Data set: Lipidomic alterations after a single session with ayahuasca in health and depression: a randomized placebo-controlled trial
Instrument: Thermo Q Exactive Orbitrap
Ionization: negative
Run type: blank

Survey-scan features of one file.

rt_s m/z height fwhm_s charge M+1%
778 327.2178 2.1e5 11 - -
778 465.1896 2.0e5 6 - -
778 195.1027 1.7e5 11 - -
778 255.8223 3.8e5 15 - -
778 295.0954 3.5e5 74 - -
778 337.1424 3.0e5 68 - -
778 511.3305 2.9e5 36 - -
778 182.9886 2.3e5 5 - -
778 421.1636 2.0e5 9 - -
779 351.1216 4.4e5 80 - -
779 279.1005 3.4e5 46 - -
779 661.5481 2.9e5 15 - -
779 146.8667 2.5e5 12 - -
779 489.2702 2.1e5 11 - -
779 283.2282 2.1e5 4 - -
779 125.0972 2.0e5 14 - -
779 260.9816 1.9e5 4 - -
780 509.2521 2.8e5 20 - -
780 157.9082 2.3e5 9 - -
780 283.1185 1.9e5 11 - -
780 391.1977 1.9e5 6 - -
780 287.2228 1.7e5 9 - -
780 293.0800 3.2e5 56 - -
780 132.8679 2.7e5 26 - -
780 319.1763 2.5e5 13 - -
780 286.9690 2.2e5 11 - -
780 155.9111 2.1e5 14 - -
780 443.2289 1.9e5 8 - -
780 465.2261 1.8e5 6 - -
781 339.1578 3.6e5 31 - -
781 144.8696 3.1e5 14 - -
781 261.0981 2.3e5 4 - -
781 367.2615 2.3e5 16 - -
781 214.1086 2.2e5 12 - -
781 453.3950 2.0e5 8 - -
781 434.2031 1.8e5 6 - -
782 485.3068 4.5e5 29 - -
782 411.1790 3.9e5 77 - -
782 369.1280 3.8e5 107 - -
782 211.9532 3.4e5 16 - -
782 381.1684 3.3e5 64 - -
782 200.9048 2.8e5 9 - -
782 259.0823 2.7e5 31 - -
782 220.9810 2.0e5 5 - -
782 335.2360 1.8e5 8 - -
783 470.2798 4.7e5 22 - -
783 173.8857 3.9e5 21 - -
783 397.1997 3.1e5 36 - -
783 417.2493 3.1e5 7 - -
783 317.1242 2.6e5 17 - -
783 134.8651 2.3e5 4 - -
783 355.2854 2.2e5 11 - -
783 255.0877 3.2e5 39 - -
783 445.2574 2.5e5 11 - -
783 491.2457 2.3e5 15 - -
783 492.2453 1.9e5 8 - -
784 742.5392 2.2e5 11 - -
784 457.2448 1.9e5 12 - -
785 231.1238 2.7e5 26 - -
785 233.1031 2.5e5 23 - -
785 243.8994 2.4e5 4 - -
785 380.0326 4.5e5 13 - -
785 187.0612 3.7e5 109 - -
785 401.1816 3.1e5 24 - -
785 175.0012 2.5e5 21 - -
785 141.0532 2.4e5 18 - -
785 321.1555 2.3e5 18 - -
785 213.0156 1.9e5 5 - -
786 371.2075 3.1e5 41 - -
786 489.2478 2.9e5 29 - -
786 561.2879 2.5e5 6 - -
786 169.9288 2.3e5 4 - -
786 525.2472 2.0e5 7 - -
787 687.5720 3.1e5 16 - -
787 670.5735 3.0e5 12 - -
787 593.2771 2.8e5 18 - -
787 531.2831 2.6e5 11 - -
787 253.1440 2.1e5 12 - -
787 311.2230 1.9e5 13 - -
787 594.2783 1.8e5 8 - -
788 269.1395 2.7e5 21 - -
788 145.0870 2.2e5 15 - -
788 415.1739 1.7e5 8 - -
788 539.3452 4.0e5 27 - -
788 776.6147 2.9e5 15 - -
788 140.9129 2.2e5 11 - -
789 414.9232 4.1e5 16 - -
789 243.0874 3.5e5 92 - -
789 277.9362 3.0e5 26 - -
789 250.9172 2.5e5 19 - -
789 475.2552 2.5e5 11 - -
789 357.1560 2.5e5 10 - -
789 150.0018 2.2e5 14 - -
789 241.0567 2.1e5 23 - -
790 444.9849 3.9e5 15 - -
790 323.0212 3.4e5 23 - -
790 325.2386 3.1e5 5 - -
790 199.0528 2.6e5 15 - -
790 164.9572 2.6e5 6 - -
790 387.1661 2.6e5 15 - -
